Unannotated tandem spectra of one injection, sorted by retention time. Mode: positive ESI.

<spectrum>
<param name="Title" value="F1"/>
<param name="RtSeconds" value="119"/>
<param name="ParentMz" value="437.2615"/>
<m_z>437.2654 378.2328 377.2397 377.1657 377.1504 337.2098 319.1944 316.9858 256.9678 59.0626</m_z>
<abundance>32 16 6 5 5 14 100 10 10 29</abundance>
</spectrum>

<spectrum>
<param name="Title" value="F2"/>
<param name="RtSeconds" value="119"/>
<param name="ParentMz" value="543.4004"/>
<m_z>543.3995 525.3960 487.1548 484.2126 483.2001 439.1602 325.2032 280.9956 217.0183 195.0412</m_z>
<abundance>100 2 23 3 16 2 2 3 3 1</abundance>
</spectrum>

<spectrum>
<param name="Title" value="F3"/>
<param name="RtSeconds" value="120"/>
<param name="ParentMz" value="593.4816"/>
<m_z>593.4775 575.4663 558.4668 557.4696 535.3655 535.2095 533.3652 435.3477 279.2333 195.0374</m_z>
<abundance>98 100 37 47 15 12 13 17 21 23</abundance>
</spectrum>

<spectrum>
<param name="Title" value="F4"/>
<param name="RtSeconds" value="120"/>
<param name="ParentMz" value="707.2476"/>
<m_z>707.2502 645.2809 622.4201 513.3536 513.2145 463.0269 457.1522 445.0204 427.0134 324.9080</m_z>
<abundance>100 2 2 2 19 3 29 21 87 10</abundance>
</spectrum>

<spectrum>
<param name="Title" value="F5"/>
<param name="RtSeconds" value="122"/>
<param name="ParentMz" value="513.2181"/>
<m_z>513.2151 478.3836 461.9704 461.9487 457.1516 393.1747 390.9620 319.1980 186.0759 184.0743</m_z>
<abundance>48 3 4 5 100 3 2 6 4 3</abundance>
</spectrum>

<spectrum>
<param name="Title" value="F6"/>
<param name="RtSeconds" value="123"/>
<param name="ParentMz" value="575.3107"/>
<m_z>575.3110 557.4561 557.4346 557.4125 515.2183 515.1386 389.3373 319.1810 279.2275 59.0623</m_z>
<abundance>100 8 5 2 2 1 3 2 2 14</abundance>
</spectrum>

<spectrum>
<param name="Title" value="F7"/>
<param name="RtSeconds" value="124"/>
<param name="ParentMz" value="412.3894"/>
<m_z>412.3872 352.0450 311.0082 293.0087 250.9906 232.9848 218.0193 217.0180 100.1114 59.0627</m_z>
<abundance>100 9 5 12 4 17 10 8 7 81</abundance>
</spectrum>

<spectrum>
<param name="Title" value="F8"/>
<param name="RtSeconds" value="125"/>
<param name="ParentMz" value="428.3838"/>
<m_z>428.3793 411.3394 411.2971 393.3305 393.3054 383.3318 375.3205 325.3211 308.1959 59.0629</m_z>
<abundance>100 30 11 11 8 15 19 9 8 48</abundance>
</spectrum>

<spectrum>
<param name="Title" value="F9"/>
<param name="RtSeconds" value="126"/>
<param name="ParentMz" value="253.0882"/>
<m_z>253.0911 195.0359 152.9875 134.9792 116.9683 114.9520 59.0629</m_z>
<abundance>11 100 2 6 65 2 40</abundance>
</spectrum>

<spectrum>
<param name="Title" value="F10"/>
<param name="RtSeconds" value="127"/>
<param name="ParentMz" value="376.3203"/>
<m_z>376.3170 359.3187 359.2047 341.3046 315.9966 274.9846 274.9688 267.2738 256.9647 182.1895</m_z>
<abundance>100 6 2 14 5 3 2 7 19 3</abundance>
</spectrum>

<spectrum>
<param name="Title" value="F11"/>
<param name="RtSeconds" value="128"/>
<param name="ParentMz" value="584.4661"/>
<m_z>584.4716 567.4575 549.4467 513.4310 407.3150 371.2233 327.1937 195.0358 177.1148 133.0859</m_z>
<abundance>100 14 20 4 3 32 3 5 4 7</abundance>
</spectrum>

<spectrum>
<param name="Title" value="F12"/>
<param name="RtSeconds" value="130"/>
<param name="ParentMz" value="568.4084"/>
<m_z>568.4036 510.3529 492.3389 374.3043 184.0736 104.1070</m_z>
<abundance>11 100 7 9 31 3</abundance>
</spectrum>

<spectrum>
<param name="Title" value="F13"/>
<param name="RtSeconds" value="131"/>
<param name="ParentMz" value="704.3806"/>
<m_z>704.3735 584.2948 510.3542 492.3475 492.3372 184.0740</m_z>
<abundance>12 2 100 2 3 16</abundance>
</spectrum>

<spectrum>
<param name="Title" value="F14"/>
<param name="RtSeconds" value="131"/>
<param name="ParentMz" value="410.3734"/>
<m_z>410.3743 393.3403 393.2289 393.2143 352.3262 279.1637 261.1529 167.0363 149.0236 59.0628</m_z>
<abundance>100 2 6 3 2 2 2 3 30 59</abundance>
</spectrum>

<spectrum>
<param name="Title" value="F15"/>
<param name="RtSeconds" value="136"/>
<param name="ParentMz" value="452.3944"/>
<m_z>452.3887 435.3635 417.3449 417.3302 399.3280 328.1848 239.1487 177.1136 133.0856 89.0611</m_z>
<abundance>100 52 9 21 13 10 89 7 25 11</abundance>
</spectrum>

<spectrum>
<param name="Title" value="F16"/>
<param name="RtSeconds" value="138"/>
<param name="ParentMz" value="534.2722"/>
<m_z>534.2750 489.2122 478.2055 433.1544 377.0945 321.0294 244.9993</m_z>
<abundance>56 4 3 100 26 8 7</abundance>
</spectrum>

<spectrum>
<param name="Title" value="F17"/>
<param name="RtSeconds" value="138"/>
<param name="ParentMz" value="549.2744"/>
<m_z>549.2759 532.2714 507.2347 489.2218 433.1500 377.0958 293.0038 250.9936 232.9826 119.0848</m_z>
<abundance>14 21 9 100 4 4 8 6 23 3</abundance>
</spectrum>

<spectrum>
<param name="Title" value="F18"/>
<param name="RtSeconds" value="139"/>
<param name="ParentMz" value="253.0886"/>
<m_z>195.0363 152.9879 134.9778 116.9680 114.9528 88.9360 59.0628</m_z>
<abundance>100 2 7 58 5 2 36</abundance>
</spectrum>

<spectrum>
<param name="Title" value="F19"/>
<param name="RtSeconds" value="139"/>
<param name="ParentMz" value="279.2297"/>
<m_z>279.2303 219.0537 205.0862 201.0460 177.0070 173.0497 159.0322 158.9960 149.0235 98.9757</m_z>
<abundance>11 15 9 100 8 9 23 55 87 78</abundance>
</spectrum>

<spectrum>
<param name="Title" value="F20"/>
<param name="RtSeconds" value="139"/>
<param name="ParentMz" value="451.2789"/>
<m_z>451.2813 434.1422 390.9663 371.2819 295.1985 257.0489 195.0357 173.0832 116.9693 59.0628</m_z>
<abundance>100 16 10 11 43 9 42 10 12 82</abundance>
</spectrum>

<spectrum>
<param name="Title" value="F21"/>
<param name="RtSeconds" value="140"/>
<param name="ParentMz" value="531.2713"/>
<m_z>531.2659 473.2523 472.2829 471.2974 337.2062 337.0967 232.9820 217.0195 195.0448 119.0878</m_z>
<abundance>100 46 88 53 33 17 37 43 54 84</abundance>
</spectrum>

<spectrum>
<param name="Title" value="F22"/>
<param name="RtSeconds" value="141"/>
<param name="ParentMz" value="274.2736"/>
<m_z>274.2723 257.1220 239.1581 201.0451 172.9798 83.0857 81.0732</m_z>
<abundance>100 19 28 9 12 14 5</abundance>
</spectrum>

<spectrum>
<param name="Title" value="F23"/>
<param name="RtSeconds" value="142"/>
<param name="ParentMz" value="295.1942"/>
<m_z>295.1950 237.0824 221.1241 196.0417 195.9271 195.0363 162.0999 161.0934 157.0576 116.9683</m_z>
<abundance>100 10 3 3 2 17 3 1 1 8</abundance>
</spectrum>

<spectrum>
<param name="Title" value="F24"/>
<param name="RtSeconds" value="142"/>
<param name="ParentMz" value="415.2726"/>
<m_z>373.2335 355.2165 313.2046 303.0894 296.1937 295.1935</m_z>
<abundance>10 27 26 3 4 100</abundance>
</spectrum>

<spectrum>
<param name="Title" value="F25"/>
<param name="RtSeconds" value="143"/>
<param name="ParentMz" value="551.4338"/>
<m_z>533.4519 491.2787 491.2287 491.1208 387.1378 317.0956 313.2216 313.2032 295.1930 59.0608</m_z>
<abundance>10 9 34 6 11 10 7 47 100 9</abundance>
</spectrum>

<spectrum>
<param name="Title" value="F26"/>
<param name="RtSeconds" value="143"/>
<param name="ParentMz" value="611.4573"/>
<m_z>594.4790 576.4712 576.4498 558.4573 551.4324 404.3581 313.2043 295.1900 280.2332 279.2294</m_z>
<abundance>45 61 9 23 100 9 27 91 11 18</abundance>
</spectrum>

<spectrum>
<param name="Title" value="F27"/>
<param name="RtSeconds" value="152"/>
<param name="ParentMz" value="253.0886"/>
<m_z>253.0911 195.0364 152.9901 134.9785 116.9681 88.9388 59.0625</m_z>
<abundance>12 100 3 6 61 3 38</abundance>
</spectrum>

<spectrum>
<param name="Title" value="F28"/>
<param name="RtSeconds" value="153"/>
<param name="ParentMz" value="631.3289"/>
<m_z>631.3251 549.3895 546.3546 487.2802 327.2262 253.0897 104.1076 59.0619</m_z>
<abundance>65 2 100 44 11 2 6 2</abundance>
</spectrum>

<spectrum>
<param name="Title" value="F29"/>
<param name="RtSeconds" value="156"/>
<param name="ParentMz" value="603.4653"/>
<m_z>603.4655 483.2102 339.2212 321.2095</m_z>
<abundance>89 3 23 100</abundance>
</spectrum>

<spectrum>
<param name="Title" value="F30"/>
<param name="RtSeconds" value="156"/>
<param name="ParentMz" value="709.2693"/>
<m_z>709.2678 647.2889 594.5110 515.2330 515.2162 445.0221 427.0110 342.9148 324.9102 232.9883</m_z>
<abundance>100 7 3 5 2 22 89 3 12 4</abundance>
</spectrum>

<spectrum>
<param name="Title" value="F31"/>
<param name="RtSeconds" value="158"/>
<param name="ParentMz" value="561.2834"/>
<m_z>561.2830 501.1600 497.2212 479.2016 441.1566 367.0911 321.2455 195.0465 195.0264 59.0623</m_z>
<abundance>100 2 3 6 2 2 2 1 1 13</abundance>
</spectrum>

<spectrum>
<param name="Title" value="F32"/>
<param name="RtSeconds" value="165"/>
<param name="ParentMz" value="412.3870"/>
<m_z>412.3913 352.3272 293.0058 232.9922 218.0131 217.0181 149.0175 100.1174 59.0811 59.0626</m_z>
<abundance>100 24 20 12 13 8 18 9 9 60</abundance>
</spectrum>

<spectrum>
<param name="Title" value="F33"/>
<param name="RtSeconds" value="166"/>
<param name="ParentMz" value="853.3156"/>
<m_z>853.3156 735.2794 735.2554 659.2866 217.1031 217.0177</m_z>
<abundance>100 2 3 69 3 29</abundance>
</spectrum>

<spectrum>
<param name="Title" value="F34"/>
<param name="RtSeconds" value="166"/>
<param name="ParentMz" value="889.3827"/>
<m_z>889.3812 695.3627 659.2933 659.2681 253.0900 195.0361 59.0619</m_z>
<abundance>21 37 3 3 100 31 8</abundance>
</spectrum>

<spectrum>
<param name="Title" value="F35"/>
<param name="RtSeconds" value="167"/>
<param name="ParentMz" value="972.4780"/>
<m_z>972.4862 654.3347 637.3057 581.2435 525.1937</m_z>
<abundance>24 24 100 18 2</abundance>
</spectrum>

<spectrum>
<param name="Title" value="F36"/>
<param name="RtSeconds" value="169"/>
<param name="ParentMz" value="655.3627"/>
<m_z>638.3082 637.3043 582.2457 581.2424 526.1826 525.1796</m_z>
<abundance>100 3 38 7 9 3</abundance>
</spectrum>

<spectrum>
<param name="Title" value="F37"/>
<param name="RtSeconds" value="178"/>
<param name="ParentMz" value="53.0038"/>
<m_z>53.0053</m_z>
<abundance>100</abundance>
</spectrum>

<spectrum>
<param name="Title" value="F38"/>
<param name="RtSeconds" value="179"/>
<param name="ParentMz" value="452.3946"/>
<m_z>452.3913 435.3665 417.3531 417.2984 394.2231 239.1470 177.1106 133.0845 89.0614 59.0607</m_z>
<abundance>100 56 3 3 4 95 5 15 14 3</abundance>
</spectrum>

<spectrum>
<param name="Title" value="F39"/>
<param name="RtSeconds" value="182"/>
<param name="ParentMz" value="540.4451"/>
<m_z>540.4459 523.4327 505.4521 505.4222 469.3995 327.2044 251.2021 177.1135 133.0856 89.0615</m_z>
<abundance>100 18 4 15 5 32 6 4 10 4</abundance>
</spectrum>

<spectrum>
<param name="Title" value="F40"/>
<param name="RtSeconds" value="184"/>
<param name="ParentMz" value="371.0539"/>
<m_z>371.0549 355.0637 354.3292 329.0068 310.3142 268.2639 266.9982 195.0367 116.9689 59.0632</m_z>
<abundance>92 17 16 30 58 22 32 100 30 61</abundance>
</spectrum>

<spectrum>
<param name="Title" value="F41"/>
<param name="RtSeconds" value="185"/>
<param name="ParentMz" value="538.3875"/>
<m_z>538.3864 521.4171 520.3657 503.4013 485.3985 355.3219 195.0353 184.0721 124.9976 104.1049</m_z>
<abundance>100 13 4 3 2 1 1 16 2 4</abundance>
</spectrum>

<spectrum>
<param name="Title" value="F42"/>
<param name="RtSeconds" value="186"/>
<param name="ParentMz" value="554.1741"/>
<m_z>554.1696 537.1523 371.1005 355.0696 297.0787 281.0502 266.9972 225.0425 223.0643 207.0297</m_z>
<abundance>16 13 100 68 6 22 18 5 29 9</abundance>
</spectrum>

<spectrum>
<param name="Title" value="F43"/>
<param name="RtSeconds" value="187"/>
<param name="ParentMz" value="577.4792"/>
<m_z>577.4783 559.4697 541.4484 523.4431 517.3568 405.3560 391.3652 391.3534 389.3343 195.0360</m_z>
<abundance>100 82 8 8 5 4 7 5 9 8</abundance>
</spectrum>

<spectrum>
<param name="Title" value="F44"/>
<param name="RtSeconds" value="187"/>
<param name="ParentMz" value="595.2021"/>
<m_z>595.2067 578.4809 577.4744 560.4731 560.4520 559.4795 542.4716 406.3837 279.2344 59.0625</m_z>
<abundance>100 25 24 34 16 18 12 12 8 30</abundance>
</spectrum>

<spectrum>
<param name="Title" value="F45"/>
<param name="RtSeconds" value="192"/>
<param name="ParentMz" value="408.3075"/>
<m_z>408.3028 391.3414 373.3141 362.2964 266.1762 250.1760 221.1716 195.1218 178.1189 149.0233</m_z>
<abundance>100 56 30 20 33 70 72 52 19 35</abundance>
</spectrum>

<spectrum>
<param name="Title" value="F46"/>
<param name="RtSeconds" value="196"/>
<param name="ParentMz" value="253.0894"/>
<m_z>253.0882 195.0358 152.9899 134.9785 116.9679 114.9538 88.9374 59.0627</m_z>
<abundance>13 100 2 5 55 2 3 36</abundance>
</spectrum>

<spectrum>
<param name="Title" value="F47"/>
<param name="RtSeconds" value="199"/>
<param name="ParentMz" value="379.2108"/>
<m_z>338.1909 258.9678 217.0169 214.9558 195.0379 172.9392 149.0245 119.0729</m_z>
<abundance>24 7 100 13 15 9 48 7</abundance>
</spectrum>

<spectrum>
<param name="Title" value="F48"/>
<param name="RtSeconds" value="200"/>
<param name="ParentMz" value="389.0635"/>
<m_z>371.0554 329.2419 195.0360 134.9794 116.9674</m_z>
<abundance>19 3 100 4 25</abundance>
</spectrum>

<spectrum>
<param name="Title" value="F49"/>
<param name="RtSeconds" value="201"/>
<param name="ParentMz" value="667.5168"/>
<m_z>667.5164 625.5294 607.5148 607.4866 473.3743 383.2567 341.2362 327.2293 323.2272 309.2120</m_z>
<abundance>100 4 24 18 4 7 15 7 54 21</abundance>
</spectrum>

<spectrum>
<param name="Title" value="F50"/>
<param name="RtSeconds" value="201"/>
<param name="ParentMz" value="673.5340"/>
<m_z>673.5317 613.4891 613.4067 548.0303 548.0138 389.2650 367.2907 329.2401 253.0933 195.0354</m_z>
<abundance>100 9 13 8 6 12 26 95 6 3</abundance>
</spectrum>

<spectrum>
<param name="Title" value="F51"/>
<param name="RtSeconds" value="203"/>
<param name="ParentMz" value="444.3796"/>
<m_z>444.3788 384.2570 324.2304 323.2215 310.2151 59.0626</m_z>
<abundance>100 3 10 3 4 82</abundance>
</spectrum>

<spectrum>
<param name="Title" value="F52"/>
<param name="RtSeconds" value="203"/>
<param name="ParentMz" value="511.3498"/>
<m_z>511.3470 465.2755 450.9991 408.9813 390.9748 330.9189 217.0200 195.0357 184.0724 59.0619</m_z>
<abundance>100 7 13 17 38 5 7 6 7 23</abundance>
</spectrum>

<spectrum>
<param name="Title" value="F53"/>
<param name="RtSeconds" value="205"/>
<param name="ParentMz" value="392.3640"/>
<m_z>392.3622 351.3145 332.3052 289.9520 287.9966 167.0381 150.0255 149.0239 113.0612 59.0619</m_z>
<abundance>45 23 7 9 7 14 33 63 13 100</abundance>
</spectrum>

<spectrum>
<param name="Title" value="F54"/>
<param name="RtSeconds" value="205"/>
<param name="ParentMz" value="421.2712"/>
<m_z>421.2774 404.1579 338.9668 262.9853 257.0037 256.9585 195.0342 169.0245 113.0001 59.0622</m_z>
<abundance>64 17 37 9 21 19 9 100 25 8</abundance>
</spectrum>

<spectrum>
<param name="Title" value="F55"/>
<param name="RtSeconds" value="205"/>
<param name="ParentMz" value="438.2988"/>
<m_z>438.2953 421.3511 421.2684 253.2522 239.1488 177.1083 169.0261 133.0869 113.0006 89.0597</m_z>
<abundance>23 8 100 2 27 2 82 5 17 3</abundance>
</spectrum>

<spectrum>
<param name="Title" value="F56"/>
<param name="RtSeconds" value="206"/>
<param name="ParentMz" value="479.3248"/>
<m_z>479.3242 461.3772 443.3902 443.3650 323.2226 314.9711 195.0403 195.0291 164.0681 59.0627</m_z>
<abundance>100 18 3 1 6 2 2 1 2 35</abundance>
</spectrum>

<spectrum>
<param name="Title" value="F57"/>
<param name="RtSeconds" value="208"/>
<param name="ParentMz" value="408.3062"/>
<m_z>408.3074 391.3417 391.2840 362.3015 266.1720 250.1784 221.1740 195.1225 149.0233 81.0194</m_z>
<abundance>74 32 38 20 29 96 80 34 100 14</abundance>
</spectrum>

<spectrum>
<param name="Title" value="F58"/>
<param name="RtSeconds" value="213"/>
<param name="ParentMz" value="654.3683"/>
<m_z>654.3636 637.3340 581.2687 353.1867</m_z>
<abundance>12 100 17 6</abundance>
</spectrum>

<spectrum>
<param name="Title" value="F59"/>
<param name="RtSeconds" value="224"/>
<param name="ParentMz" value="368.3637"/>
<m_z>368.3629 351.2203 333.2758 149.0231 59.0627</m_z>
<abundance>32 3 2 5 100</abundance>
</spectrum>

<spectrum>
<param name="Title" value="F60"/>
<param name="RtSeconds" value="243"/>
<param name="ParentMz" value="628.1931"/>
<m_z>628.1915 445.1179 429.0880 371.1001 355.0687 341.0177 297.0818 281.0491 266.9975 223.0634</m_z>
<abundance>59 30 16 100 85 18 8 18 18 26</abundance>
</spectrum>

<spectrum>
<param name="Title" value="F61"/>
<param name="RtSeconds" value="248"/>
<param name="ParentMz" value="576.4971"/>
<m_z>576.4949 559.4702 541.4593 523.4491 496.4189 447.3484 279.2315 209.1510 173.1320 137.1319</m_z>
<abundance>71 100 12 6 3 5 63 3 3 3</abundance>
</spectrum>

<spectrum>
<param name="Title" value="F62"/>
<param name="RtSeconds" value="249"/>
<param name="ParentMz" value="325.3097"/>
<m_z>308.3088 307.2977 289.2942 269.2556 258.9747 226.1828 208.1715 139.1172 69.0731 59.0626</m_z>
<abundance>36 72 100 34 27 43 30 43 31 44</abundance>
</spectrum>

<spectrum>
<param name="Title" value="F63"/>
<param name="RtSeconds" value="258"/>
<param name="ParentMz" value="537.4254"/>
<m_z>537.4266 520.1428 504.1055 479.3742 477.3326 433.0105 281.0516 240.2420 195.0373 59.0619</m_z>
<abundance>100 9 2 4 3 3 5 2 10 24</abundance>
</spectrum>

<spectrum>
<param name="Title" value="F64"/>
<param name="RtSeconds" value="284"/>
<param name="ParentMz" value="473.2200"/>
<m_z>473.2210 417.1588 361.1925 361.0967 305.0335 229.0025 210.9912 165.0311 147.1174 147.0205</m_z>
<abundance>43 100 2 11 5 4 3 4 4 11</abundance>
</spectrum>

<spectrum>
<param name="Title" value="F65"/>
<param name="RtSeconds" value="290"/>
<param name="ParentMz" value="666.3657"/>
<m_z>666.3664 621.3089 565.2468 509.1843 453.1209 433.1531 335.1768</m_z>
<abundance>100 95 8 12 3 2 2</abundance>
</spectrum>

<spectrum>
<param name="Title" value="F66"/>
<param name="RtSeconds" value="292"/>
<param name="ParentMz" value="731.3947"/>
<m_z>731.3981 720.2813 714.5656 646.2997 643.2867 184.0748 111.0919 96.0663</m_z>
<abundance>100 1 3 6 3 7 69 2</abundance>
</spectrum>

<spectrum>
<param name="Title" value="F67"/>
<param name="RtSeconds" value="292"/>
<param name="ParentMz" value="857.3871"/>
<m_z>857.3893 622.3104 237.0836 195.0365 184.0723 116.9698</m_z>
<abundance>51 3 100 22 3 2</abundance>
</spectrum>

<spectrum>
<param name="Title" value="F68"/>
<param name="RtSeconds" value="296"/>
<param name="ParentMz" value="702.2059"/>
<m_z>702.2101 644.2946 643.2886 445.1202 429.0885 371.1025 355.0695 341.0188 281.0512 223.0625</m_z>
<abundance>100 44 81 43 45 62 63 28 18 16</abundance>
</spectrum>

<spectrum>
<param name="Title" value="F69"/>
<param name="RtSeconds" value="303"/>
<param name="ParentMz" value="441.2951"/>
<m_z>441.2913 383.3049 380.9509 315.1591 214.9715 152.9991 59.0701 59.0630</m_z>
<abundance>100 13 7 4 2 1 2 3</abundance>
</spectrum>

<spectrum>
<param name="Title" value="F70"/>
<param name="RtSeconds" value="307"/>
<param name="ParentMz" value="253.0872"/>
<m_z>253.0910 195.0360 152.9892 134.9782 116.9680 114.9531 59.0626</m_z>
<abundance>9 100 3 5 65 2 37</abundance>
</spectrum>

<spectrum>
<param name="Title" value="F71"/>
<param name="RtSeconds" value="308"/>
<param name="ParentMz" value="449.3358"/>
<m_z>449.3385 431.4008 431.3832 429.3863 255.1543 255.0022 195.0397 116.9659 59.0622</m_z>
<abundance>86 25 3 3 4 3 4 3 100</abundance>
</spectrum>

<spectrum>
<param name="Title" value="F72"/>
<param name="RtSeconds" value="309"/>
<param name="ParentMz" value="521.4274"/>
<m_z>521.4330 504.3405 327.2011 195.0362 116.9641 59.0631</m_z>
<abundance>100 4 3 10 3 16</abundance>
</spectrum>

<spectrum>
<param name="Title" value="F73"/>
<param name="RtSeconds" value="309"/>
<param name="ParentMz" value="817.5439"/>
<m_z>817.5495 800.5245 744.4585 688.3910 632.3300 526.2863 470.2333 364.1867 219.1744 179.1063</m_z>
<abundance>100 28 16 55 12 12 12 9 34 13</abundance>
</spectrum>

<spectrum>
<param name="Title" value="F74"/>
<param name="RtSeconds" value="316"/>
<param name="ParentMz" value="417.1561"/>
<m_z>417.1604 399.3248 387.2716 386.7654 357.7535 357.2485 348.2427 236.2451 229.0039 162.9469</m_z>
<abundance>96 6 7 14 16 100 29 6 7 12</abundance>
</spectrum>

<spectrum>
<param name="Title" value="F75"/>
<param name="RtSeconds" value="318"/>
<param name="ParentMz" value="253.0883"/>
<m_z>253.0893 195.0359 152.9888 134.9788 116.9682 114.9525 88.9374 59.0629</m_z>
<abundance>11 100 3 5 66 2 3 43</abundance>
</spectrum>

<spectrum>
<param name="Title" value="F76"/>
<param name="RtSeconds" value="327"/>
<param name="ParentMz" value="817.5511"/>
<m_z>817.5411 782.5098 759.5812 744.4504 720.5316 688.3867 632.3405 564.3392 346.1751 219.1741</m_z>
<abundance>100 26 9 11 10 18 9 46 14 64</abundance>
</spectrum>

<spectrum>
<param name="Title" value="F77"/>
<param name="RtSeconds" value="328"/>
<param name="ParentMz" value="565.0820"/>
<m_z>565.0739 371.0516 369.8679 329.0171 329.0016 310.9972 268.9493 195.0331 116.9672</m_z>
<abundance>10 100 2 4 10 7 3 31 3</abundance>
</spectrum>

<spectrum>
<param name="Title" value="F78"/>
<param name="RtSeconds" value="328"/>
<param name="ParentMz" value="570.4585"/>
<m_z>570.4533 553.4374 510.2250 371.2305 221.1335 195.0322 177.1085 133.0829 89.0636 89.0569</m_z>
<abundance>100 14 4 36 4 4 8 4 2 1</abundance>
</spectrum>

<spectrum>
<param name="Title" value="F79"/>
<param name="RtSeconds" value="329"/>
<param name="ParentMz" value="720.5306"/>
<m_z>720.5394 702.5480 691.0029 690.9751 621.3511 621.3124 518.4877 500.4803 185.0789 184.0714</m_z>
<abundance>100 6 6 2 31 3 4 12 1 11</abundance>
</spectrum>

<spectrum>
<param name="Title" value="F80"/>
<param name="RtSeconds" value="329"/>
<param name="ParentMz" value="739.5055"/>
<m_z>739.5070 680.4290 642.5177 503.2802 444.2058 184.0732</m_z>
<abundance>100 36 2 21 12 7</abundance>
</spectrum>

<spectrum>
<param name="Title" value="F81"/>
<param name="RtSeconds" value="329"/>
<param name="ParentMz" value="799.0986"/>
<m_z>723.5219 605.0867 605.0691 444.2236 411.0731 411.0482 217.0150 184.0765 184.0685</m_z>
<abundance>37 34 13 18 11 91 100 2 7</abundance>
</spectrum>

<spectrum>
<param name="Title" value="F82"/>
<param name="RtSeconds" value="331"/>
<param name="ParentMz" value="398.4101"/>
<m_z>398.4102 381.2882 363.2247 340.3743 340.3479 338.9670 261.1507 151.0305 149.0311 59.0626</m_z>
<abundance>38 3 6 6 6 7 3 4 4 100</abundance>
</spectrum>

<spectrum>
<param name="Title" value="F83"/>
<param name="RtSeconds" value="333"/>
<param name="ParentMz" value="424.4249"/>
<m_z>424.4225 407.3419 355.2504 239.1528 230.2510 177.1091 149.0236 133.0859 89.0626 59.0628</m_z>
<abundance>43 6 3 15 3 3 4 4 3 100</abundance>
</spectrum>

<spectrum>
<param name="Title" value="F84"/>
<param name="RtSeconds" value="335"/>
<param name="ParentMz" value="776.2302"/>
<m_z>776.2283 741.1922 503.1059 445.1212 429.0879 371.1015 355.0694 341.0168 281.0515 223.0621</m_z>
<abundance>100 16 15 23 24 47 45 16 17 8</abundance>
</spectrum>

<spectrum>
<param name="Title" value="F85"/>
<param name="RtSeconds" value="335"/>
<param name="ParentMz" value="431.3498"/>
<m_z>413.3450 403.3488 237.0831 207.1012 195.0346 167.0693 166.0965 165.0903 151.0773 116.9676</m_z>
<abundance>17 18 100 17 71 66 32 39 16 18</abundance>
</spectrum>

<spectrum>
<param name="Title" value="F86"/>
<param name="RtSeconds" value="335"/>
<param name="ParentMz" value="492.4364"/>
<m_z>475.2920 429.3986 429.3712 419.2344 363.1694 307.1086 251.0608 251.0464 163.1153 71.0937</m_z>
<abundance>85 8 100 52 78 48 9 19 9 5</abundance>
</spectrum>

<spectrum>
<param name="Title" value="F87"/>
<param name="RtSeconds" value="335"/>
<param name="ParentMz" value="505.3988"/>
<m_z>505.3975 463.3874 447.3655 445.3611 59.0623</m_z>
<abundance>64 3 3 7 100</abundance>
</spectrum>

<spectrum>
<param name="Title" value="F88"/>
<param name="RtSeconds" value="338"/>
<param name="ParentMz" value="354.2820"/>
<m_z>354.2850 294.0079 175.1302 119.0694 103.0765 59.0576 59.0501</m_z>
<abundance>100 11 36 2 52 1 9</abundance>
</spectrum>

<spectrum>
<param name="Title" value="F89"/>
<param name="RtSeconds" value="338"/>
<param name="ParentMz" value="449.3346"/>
<m_z>449.3384 432.3661 431.3766 431.0245 419.7740 254.9969 197.0372 195.0351 166.0868 59.0622</m_z>
<abundance>100 4 42 6 5 9 4 15 5 67</abundance>
</spectrum>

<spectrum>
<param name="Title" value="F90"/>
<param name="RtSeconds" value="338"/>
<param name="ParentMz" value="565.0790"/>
<m_z>371.0530 353.0398 329.0054 310.9931 195.0355 116.9675</m_z>
<abundance>100 2 12 6 24 3</abundance>
</spectrum>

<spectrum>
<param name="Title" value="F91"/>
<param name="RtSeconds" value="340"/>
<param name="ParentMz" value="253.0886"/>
<m_z>253.0913 195.0366 152.9902 134.9791 116.9683 114.9529 88.9377 59.0632</m_z>
<abundance>5 100 3 7 85 3 3 45</abundance>
</spectrum>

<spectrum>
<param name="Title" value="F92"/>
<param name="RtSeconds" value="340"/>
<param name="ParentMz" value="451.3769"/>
<m_z>451.3772 434.2316 391.3162 373.3227 232.9860 165.0881 151.0780 149.0633 71.0867 59.0615</m_z>
<abundance>100 10 26 6 10 22 15 8 17 28</abundance>
</spectrum>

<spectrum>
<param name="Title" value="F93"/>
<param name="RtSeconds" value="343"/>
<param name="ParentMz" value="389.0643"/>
<m_z>389.0624 371.0529 195.0358 134.9777 116.9676</m_z>
<abundance>7 18 100 4 29</abundance>
</spectrum>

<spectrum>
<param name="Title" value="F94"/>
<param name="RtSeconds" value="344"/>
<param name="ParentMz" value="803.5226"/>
<m_z>786.5278 730.4628 221.1808 220.1780 219.1747 203.1425</m_z>
<abundance>28 2 19 77 100 2</abundance>
</spectrum>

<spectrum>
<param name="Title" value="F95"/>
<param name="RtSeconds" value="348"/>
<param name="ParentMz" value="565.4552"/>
<m_z>565.4612 489.3938 429.3760 371.0577 329.0232 329.0012 310.9938 195.0376 116.9705 59.0630</m_z>
<abundance>38 50 18 100 6 11 12 27 4 15</abundance>
</spectrum>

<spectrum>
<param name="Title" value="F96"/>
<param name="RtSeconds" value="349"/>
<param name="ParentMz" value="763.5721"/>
<m_z>763.5624 703.3328 622.4912 578.5574 578.5195 569.4294 185.0810 184.0747 111.0908</m_z>
<abundance>100 2 59 3 25 2 6 28 3</abundance>
</spectrum>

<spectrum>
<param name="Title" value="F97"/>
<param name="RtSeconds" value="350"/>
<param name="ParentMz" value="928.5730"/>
<m_z>928.5734 911.5564 870.5831 752.5423 651.5324</m_z>
<abundance>20 13 6 3 100</abundance>
</spectrum>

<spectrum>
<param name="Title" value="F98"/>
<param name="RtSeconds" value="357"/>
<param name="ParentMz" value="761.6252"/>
<m_z>761.6224 703.5737 184.0735</m_z>
<abundance>13 100 29</abundance>
</spectrum>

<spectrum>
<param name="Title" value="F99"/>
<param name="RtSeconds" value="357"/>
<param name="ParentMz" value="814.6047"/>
<m_z>814.6005 756.5530 629.5408 184.0735</m_z>
<abundance>19 100 6 13</abundance>
</spectrum>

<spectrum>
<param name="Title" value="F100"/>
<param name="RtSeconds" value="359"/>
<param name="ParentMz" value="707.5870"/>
<m_z>707.5840 705.3223 689.5704 188.0836 187.0821 186.0786 185.0759 184.0738 125.0071</m_z>
<abundance>100 1 2 1 3 15 11 20 1</abundance>
</spectrum>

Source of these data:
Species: Homo sapiens
Study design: Fasted plasma from bipolar disorder patients and healthy controls was profiled by lipidomics after a 7-day diet journaling period. The aim is to find differences in lipid concentrations between bipolar and control subjects while correcting for diet, age, gender and medication.
Material: fasted plasma
Clinical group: healthy control
Method: positive mode QTOF
Project: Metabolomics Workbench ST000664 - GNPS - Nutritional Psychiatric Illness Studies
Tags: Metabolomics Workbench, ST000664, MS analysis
